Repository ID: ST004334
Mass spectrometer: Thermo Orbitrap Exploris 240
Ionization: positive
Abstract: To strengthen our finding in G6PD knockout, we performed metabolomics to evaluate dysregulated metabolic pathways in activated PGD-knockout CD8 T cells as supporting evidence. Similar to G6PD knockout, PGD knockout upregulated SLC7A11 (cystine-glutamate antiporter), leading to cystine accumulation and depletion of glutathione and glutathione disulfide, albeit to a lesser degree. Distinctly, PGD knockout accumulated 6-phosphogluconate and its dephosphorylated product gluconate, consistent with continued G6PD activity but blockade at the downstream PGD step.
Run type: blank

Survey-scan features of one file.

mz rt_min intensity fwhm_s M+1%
138.091 3.33 1.8e5 10 -
163.133 3.33 1.7e5 8 -
196.126 3.36 2.7e5 12 7
133.086 3.39 2.7e5 13 -
141.139 3.42 9.7e5 7 -
274.910 3.42 1.5e5 61 -
328.233 3.50 2.7e5 11 13
134.117 3.50 1.8e5 16 -
228.170 3.50 1.5e5 13 8
139.123 3.52 1.2e7 11 9
157.133 3.52 8.8e6 16 8
184.181 3.52 2.7e6 14 8
141.139 3.52 1.7e6 8 7
122.096 3.52 1.7e6 13 -
210.196 3.52 1.5e6 13 8
159.149 3.52 1.4e6 11 5
183.149 3.52 1.2e6 16 6
240.180 3.52 1.2e6 22 9
182.165 3.52 1.1e6 13 7
284.207 3.52 9.7e5 13 11
125.107 3.52 3.7e5 14 4
251.223 3.52 3.2e5 14 -
143.154 3.52 2.9e5 13 -
201.160 3.52 2.4e5 13 8
156.149 3.52 2.0e5 13 -
186.168 3.52 1.8e5 13 -
140.107 3.52 1.7e5 18 -
144.138 3.52 1.6e5 13 -
177.045 3.55 5.0e5 8 -
144.928 3.58 3.1e5 70 -
167.154 3.60 3.1e6 16 9
146.980 3.60 2.5e6 8 -
185.165 3.60 2.2e6 16 -
218.071 3.60 1.3e6 11 -
339.160 3.60 1.1e6 9 13
357.171 3.60 9.9e5 8 16
375.181 3.60 9.3e5 8 15
220.069 3.60 5.2e5 11 -
223.192 3.60 5.2e5 14 -
212.212 3.60 4.2e5 13 -
